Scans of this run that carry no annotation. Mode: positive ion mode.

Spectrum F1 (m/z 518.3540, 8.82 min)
516.396	999
516.357	943
515.432	333
515.394	305
515.364	601
499.377	342
499.342	453
480.501	370
474.859	444
449.829	453
437.384	407
405.839	361
350.881	481
288.924	342
269.116	407
268.303	518
267.131	398
255.211	481
249.143	324
243.936	324
232.895	407
210.065	444
185.027	472

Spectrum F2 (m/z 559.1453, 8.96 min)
556.370	335
555.826	362
528.486	316
526.685	329
512.859	289
492.118	283
486.202	368
466.864	263
433.852	322
428.855	263
420.867	296
417.331	303
398.888	427
396.725	309
389.228	296
378.857	283
363.296	270
345.207	368
317.104	421
311.258	296
300.906	322
288.918	999
268.955	303
257.240	289
220.937	513
211.209	316
201.164	276
189.025	421

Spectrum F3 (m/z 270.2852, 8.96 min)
251.198	699
251.151	599
226.222	649
215.144	999
203.137	949
133.976	882
121.125	733

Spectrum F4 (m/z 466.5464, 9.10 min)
464.312	999
424.808	651
424.140	666
366.158	605
351.847	605
329.215	590
300.933	651
262.918	560
240.918	681
226.950	605
220.930	742
123.965	817

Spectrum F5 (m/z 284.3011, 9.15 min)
282.107	613
268.290	648
265.150	999
186.185	771

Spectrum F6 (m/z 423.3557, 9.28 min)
421.291	333
373.196	441
360.850	324
342.193	396
327.326	333
290.923	405
288.919	702
239.040	324
226.957	468
220.934	999
149.095	369
146.983	396

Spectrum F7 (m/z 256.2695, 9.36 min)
254.077	562
241.144	827
241.036	812
231.055	765
221.150	874
215.921	562
215.026	843
214.115	999
211.224	765
209.244	687
197.025	859
178.980	812
138.146	749
119.057	625

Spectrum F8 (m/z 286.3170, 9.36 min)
284.295	999
279.895	631
263.885	618
231.076	539
220.946	578

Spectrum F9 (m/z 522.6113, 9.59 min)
520.579	913
519.348	311
518.936	298
489.318	304
486.399	271
464.000	337
462.120	331
457.834	324
453.060	384
440.306	344
439.012	291
409.226	291
388.842	271
363.300	357
320.861	304
297.035	324
295.165	516
271.317	999
270.318	900
259.980	331
255.011	278
252.873	476
226.956	397
214.115	258
200.859	311
184.881	304
137.072	357
106.949	404

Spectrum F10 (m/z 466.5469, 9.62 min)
464.430	776
464.382	603
464.342	999
464.292	896
390.734	810
388.115	603
270.306	724
262.929	930
261.906	827
252.873	844
243.283	758
242.273	947
231.061	982
226.947	741
157.083	827

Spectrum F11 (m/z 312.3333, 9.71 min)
310.322	999
310.234	741
308.795	612
296.257	757
257.189	757
226.944	757
225.115	806
205.201	693
174.935	660
172.879	677
156.988	838
115.963	934

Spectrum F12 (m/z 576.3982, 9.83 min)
574.849	331
574.483	256
574.412	281
574.268	268
573.906	343
573.434	312
573.400	999
565.412	356
561.835	312
539.798	325
533.288	294
531.837	244
528.821	350
506.851	281
503.853	343
442.883	362
441.322	306
439.138	262
437.184	262
430.836	387
372.159	275
339.236	325
325.151	312
263.123	325
235.127	462
226.954	362
219.106	319
158.959	375

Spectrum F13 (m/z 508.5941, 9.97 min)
506.562	611
506.282	352
505.297	999
499.249	500
485.803	352
485.338	481
476.283	518
467.153	407
432.776	379
425.708	407
424.145	462
406.269	426
398.933	388
376.869	490
355.062	361
330.792	453
329.244	407
316.807	388
306.893	879
286.985	444
284.331	426
256.252	407
255.087	416
242.273	388
234.094	370
226.950	685
211.120	675
102.066	490

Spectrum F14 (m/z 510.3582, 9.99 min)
508.691	46
508.579	999
508.380	61
507.560	49
503.384	48
499.349	57
494.426	54
476.296	50
473.403	53
471.782	62
463.328	54
453.764	55
443.877	46
441.306	50
434.811	60
423.788	51
361.784	46
307.915	60
307.792	48
294.947	50
282.311	56
268.297	48
256.297	49
256.262	55
238.908	54
232.122	72
226.949	109
166.091	89

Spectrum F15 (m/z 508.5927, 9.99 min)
506.553	378
505.302	414
500.375	414
499.342	504
482.143	360
471.789	342
444.800	414
439.251	405
395.779	450
373.219	999
306.889	369
226.947	819
202.038	360

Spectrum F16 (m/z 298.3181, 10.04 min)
258.276	467
252.873	489
251.189	402
250.200	619
233.005	543
205.995	554
184.890	999
184.167	424
143.982	598
117.955	511

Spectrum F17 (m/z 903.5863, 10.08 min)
888.569	117
838.826	129
773.440	179
770.834	208
703.338	127
634.871	284
623.503	136
607.287	179
606.281	313
594.295	134
575.267	174
561.269	139
548.275	165
536.607	119
533.264	131
522.245	124
521.244	208
520.510	136
520.246	999
519.245	210
494.268	163
492.869	139
492.251	356
461.234	170
460.224	280
362.923	449
226.950	511
158.962	225

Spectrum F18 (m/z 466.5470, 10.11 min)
450.354	513
428.827	401
400.827	383
352.801	345
351.841	364
329.243	336
306.843	355
271.246	504
270.321	999
247.124	336
243.306	458
242.308	467
242.280	327
235.127	411
214.243	355
158.964	850
139.008	523
135.050	392

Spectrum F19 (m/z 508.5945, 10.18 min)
506.562	758
492.538	482
481.816	413
469.790	425
446.704	436
444.167	413
410.211	471
397.226	413
334.823	448
320.859	597
306.894	609
306.307	528
296.940	425
284.334	999
284.305	712
260.887	413
257.241	701
256.304	609
254.272	459
241.277	574
227.950	586
226.947	781
205.884	666
190.891	471
184.883	528
134.087	574

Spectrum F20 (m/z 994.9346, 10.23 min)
835.061	35
525.399	43
524.604	77
523.602	422
522.597	999
362.923	48
320.871	31
252.867	31
226.955	39

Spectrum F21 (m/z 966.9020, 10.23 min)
897.568	44
896.223	56
876.620	48
870.409	47
869.211	48
766.775	41
763.823	53
694.837	46
683.806	40
673.266	40
646.785	47
640.756	43
605.778	41
496.575	161
496.303	66
495.567	460
495.300	168
494.666	51
494.566	999
456.844	42
430.909	44
430.238	46
420.776	61
413.282	58
301.235	40
226.952	120
203.078	56
158.963	44

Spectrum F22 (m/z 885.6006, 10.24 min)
841.735	49
836.241	45
820.802	43
815.598	49
771.787	48
620.821	49
537.321	94
536.326	44
497.319	102
496.569	103
496.304	169
495.568	229
495.300	999
494.567	946
494.376	57
475.076	43
465.207	44
460.774	47
430.909	62
414.264	155
413.267	460
412.778	44
410.466	61
362.919	80
302.155	52
226.952	207
189.012	46
152.180	46

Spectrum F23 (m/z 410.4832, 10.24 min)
408.847	357
371.150	285
343.229	476
341.259	341
302.138	333
301.139	999
274.112	317
189.026	460

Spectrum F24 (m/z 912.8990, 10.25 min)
526.595	33
525.608	42
524.604	114
523.598	524
522.597	999
522.505	31
226.946	64

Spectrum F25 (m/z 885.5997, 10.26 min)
831.442	53
823.244	53
821.121	48
702.824	48
701.843	44
634.910	53
522.593	71
497.574	78
497.311	75
496.571	47
496.305	164
495.568	503
495.301	423
494.565	999
492.540	45
469.807	45
455.318	65
415.281	52
414.266	72
413.268	260
411.306	48
410.467	45
378.909	46
362.918	117
321.865	45
301.153	50
227.953	55
226.947	72

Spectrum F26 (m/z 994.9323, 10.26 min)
948.743	55
874.818	50
831.459	47
817.088	57
796.819	75
778.664	51
760.801	46
651.862	51
650.896	51
531.181	57
527.202	46
525.615	59
524.602	221
523.602	532
522.599	999
521.928	55
520.592	49
516.834	50
508.839	60
432.921	50
388.858	47
386.822	49
362.922	56
311.934	49
299.066	54
294.933	69
285.114	67
226.956	127

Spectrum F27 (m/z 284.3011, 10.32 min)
282.279	922
282.221	830
269.305	769
268.300	907
247.190	553
238.081	553
235.891	999
233.908	738
221.988	753
216.920	846
214.992	615
177.121	646
170.808	676
150.073	630
134.094	861
128.105	584
127.147	646

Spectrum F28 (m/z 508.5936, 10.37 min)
506.615	428
506.560	999
504.564	714
489.808	480
450.818	558
441.297	532
412.911	649
397.015	506
363.209	532
355.377	454
352.393	623
306.894	610
303.970	480
301.812	636
300.890	571
284.335	571
273.107	493
259.794	532
252.873	480
242.276	545
239.228	623
228.226	610
226.944	532
223.869	571
216.923	493

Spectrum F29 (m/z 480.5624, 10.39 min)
478.927	538
465.511	569
436.498	645
414.267	538
413.266	400
410.859	692
405.062	645
403.749	599
362.928	538
341.229	584
327.758	645
310.213	907
303.197	999
280.298	630
270.305	845
256.290	615
242.282	692
226.944	707

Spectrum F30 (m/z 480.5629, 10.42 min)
478.508	634
477.164	634
476.686	571
443.318	571
436.880	713
432.908	571
413.268	745
393.962	825
308.903	634
282.327	603
257.298	920
254.280	650
252.879	825
242.924	761
242.281	713
136.039	983
119.012	603
107.972	999

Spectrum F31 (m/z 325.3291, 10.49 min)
286.300	129
285.296	257
284.292	999
267.273	65
258.893	63
257.090	77
200.191	82
190.896	73
187.087	85
184.875	68
160.112	70
95.081	87

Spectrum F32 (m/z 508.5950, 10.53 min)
506.788	614
506.554	915
506.519	602
506.362	505
487.814	530
484.545	770
471.790	614
438.271	614
392.747	469
378.916	518
375.024	735
368.393	686
345.086	482
320.854	482
319.153	482
316.805	614
308.894	662
306.892	590
270.316	710
267.098	590
256.261	999
252.873	494
228.957	698
226.951	843
222.977	602
199.165	518
158.963	626
97.103	674

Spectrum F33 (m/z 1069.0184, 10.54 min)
1021.175	64
1002.959	64
912.723	65
866.781	58
865.774	63
850.806	52
844.721	58
806.216	61
778.818	64
776.537	55
741.191	76
723.621	58
667.446	56
648.263	55
594.805	52
570.385	63
529.759	64
525.630	65
524.599	52
523.600	312
522.597	999
456.838	173
410.044	68
388.841	65
322.858	63
320.958	65
294.936	67
158.967	78

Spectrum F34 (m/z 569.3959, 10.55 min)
566.625	173
566.582	157
533.348	177
532.856	165
532.360	212
530.529	161
505.306	197
498.887	216
457.261	181
431.832	169
430.915	999
406.903	161
368.871	161
363.938	173
362.924	834
362.815	181
347.278	224
310.304	165
294.967	197
294.937	354
288.914	181
280.895	177
247.083	193
226.995	193
226.950	909
168.958	181
159.972	264
158.958	256

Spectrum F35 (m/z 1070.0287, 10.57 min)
1026.257	55
1001.775	49
990.718	58
974.839	65
963.846	56
932.759	80
927.655	51
907.836	55
882.752	51
867.837	59
866.764	69
634.869	72
569.385	55
526.722	52
525.598	49
524.824	54
524.605	283
523.602	264
523.001	48
522.864	72
522.596	999
522.323	48
522.046	64
509.511	61
430.906	59
294.943	63
226.946	183
158.963	143

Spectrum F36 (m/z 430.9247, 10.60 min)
429.320	59
429.242	57
428.303	59
428.228	46
371.164	49
362.927	142
361.878	45
314.855	65
311.286	53
304.970	41
295.942	58
294.927	52
277.151	67
268.822	45
264.149	63
227.955	172
226.950	999
184.899	75
158.963	219
110.100	75
90.973	45

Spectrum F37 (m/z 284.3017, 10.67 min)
282.736	781
282.281	636
266.140	709
259.900	709
256.258	727
225.142	800
218.997	654
216.928	836
211.108	800
210.224	817
207.130	999

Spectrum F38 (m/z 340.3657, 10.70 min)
338.328	999
321.315	356
273.147	356
251.770	376
219.203	435
190.907	415
182.902	524
165.156	366
89.078	425

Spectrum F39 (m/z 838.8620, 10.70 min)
835.526	85
771.841	91
757.789	97
757.175	127
702.976	97
702.870	228
637.901	87
570.806	85
567.887	107
566.887	195
550.593	97
504.832	87
498.902	129
496.566	87
495.565	81
494.566	81
430.911	183
362.919	145
316.941	115
294.888	83
289.147	103
242.924	167
230.145	121
227.959	117
226.950	999
225.884	131
200.950	87
158.964	175

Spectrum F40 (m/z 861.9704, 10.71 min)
859.729	96
827.411	87
802.434	92
797.273	106
789.754	104
730.792	90
729.775	87
726.794	85
692.865	92
657.371	87
527.370	104
524.817	94
524.613	221
523.602	441
522.596	999
493.210	117
456.845	112
441.296	92
389.845	114
376.935	85
320.858	131
306.902	87
254.871	92
242.925	104
230.940	110
226.947	358
200.953	90
184.889	112

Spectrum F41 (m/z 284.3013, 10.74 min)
282.160	582
269.086	873
268.306	708
267.284	638
266.284	541
263.884	555
261.903	666
245.871	694
243.890	569
230.883	999
204.862	638
169.103	832
133.100	652
95.085	596

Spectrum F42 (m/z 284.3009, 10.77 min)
281.927	718
245.883	649
243.877	736
223.146	754
218.991	701
158.962	964
141.168	999
109.096	946

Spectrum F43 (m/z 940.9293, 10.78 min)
873.363	81
851.788	103
804.827	68
702.869	70
634.885	87
587.252	108
579.804	84
552.743	85
524.606	173
523.600	591
522.594	999
520.602	100
494.572	74
470.838	70
468.793	139
466.529	79
430.916	177
398.897	85
361.304	82
352.838	79
326.167	70
306.890	85
294.936	74
256.896	73
250.997	70
226.949	396
158.962	85
135.015	73

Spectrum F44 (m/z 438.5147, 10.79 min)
436.967	396
435.027	386
428.859	465
409.106	356
398.082	465
376.993	396
371.813	445
371.159	376
304.890	376
270.309	386
255.278	475
243.296	494
242.285	494
222.911	396
215.259	435
214.250	999
212.246	643

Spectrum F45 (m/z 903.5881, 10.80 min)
900.719	122
864.755	94
774.425	90
770.847	182
765.853	116
702.863	102
637.273	92
634.876	260
567.895	104
533.251	94
522.595	90
520.251	88
510.599	110
493.245	124
481.562	172
460.252	88
460.216	152
430.910	244
423.173	92
421.235	98
364.922	88
362.927	286
346.777	114
333.276	92
242.930	172
227.955	166
226.950	999
158.961	148

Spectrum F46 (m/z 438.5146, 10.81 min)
435.463	932
435.417	427
418.010	528
379.156	617
371.158	404
320.869	427
316.169	550
302.206	662
301.204	460
301.004	483
264.117	561
254.881	472
253.878	573
251.824	472
242.283	516
226.944	483
214.253	999
183.064	673
173.068	707
170.977	595
158.966	494
141.955	438
128.067	393

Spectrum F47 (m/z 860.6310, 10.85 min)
796.787	94
794.029	98
728.761	94
662.762	87
653.444	89
624.870	94
592.816	100
522.589	100
496.571	89
466.542	105
447.895	105
442.298	203
441.298	999
439.508	192
439.318	107
438.503	373
430.908	109
420.836	111
393.829	85
362.930	92
320.860	163
302.986	85
294.933	150
252.876	83
226.947	422
214.255	85
174.933	120
125.082	96

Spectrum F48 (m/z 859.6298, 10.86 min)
722.493	77
695.414	71
660.809	92
610.686	68
584.858	81
583.732	78
536.870	70
522.597	87
494.573	73
482.317	82
443.296	211
442.356	68
442.302	289
441.297	999
439.498	131
438.501	286
407.425	68
338.331	70
320.862	88
316.145	74
297.327	73
242.917	70
235.124	68
226.951	159
200.950	84
159.962	73
158.962	106
135.057	92

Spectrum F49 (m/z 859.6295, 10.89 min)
796.761	45
676.719	32
662.100	33
625.739	35
592.811	42
585.883	47
522.597	31
474.950	36
443.301	68
442.300	170
441.350	66
441.297	999
440.507	34
439.505	68
438.502	177
405.920	42
379.924	32
371.142	33
363.957	36
347.783	33
320.862	45
317.168	37
315.157	48
268.956	31
243.937	31
242.893	33
226.947	77
174.943	36

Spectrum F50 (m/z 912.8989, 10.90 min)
909.876	82
909.522	63
719.772	92
705.863	75
692.739	76
665.433	70
643.125	75
580.836	64
496.566	119
495.568	291
495.453	63
494.565	999
486.791	66
466.547	66
441.291	76
439.518	61
430.919	119
420.888	69
371.161	78
363.926	61
362.926	106
352.890	61
336.938	79
268.952	66
252.870	75
243.940	63
226.952	295
158.960	72

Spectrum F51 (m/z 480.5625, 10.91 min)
478.949	80
478.535	80
478.318	97
478.205	72
477.374	82
442.299	495
441.297	999
441.235	80
440.136	95
417.331	90
320.858	78
315.162	72
301.066	72
278.190	82
257.302	109
256.291	109
243.941	99
243.284	72
193.053	127

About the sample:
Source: Cyanobacteria
Mass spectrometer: maXis
Preparation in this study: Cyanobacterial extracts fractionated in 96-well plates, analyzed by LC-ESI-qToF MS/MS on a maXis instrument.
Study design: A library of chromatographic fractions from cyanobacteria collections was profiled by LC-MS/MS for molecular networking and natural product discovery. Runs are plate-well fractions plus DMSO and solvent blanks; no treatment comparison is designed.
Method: LC-ESI-qToF MS/MS, maXis
Project: Cyanobacteria
MassIVE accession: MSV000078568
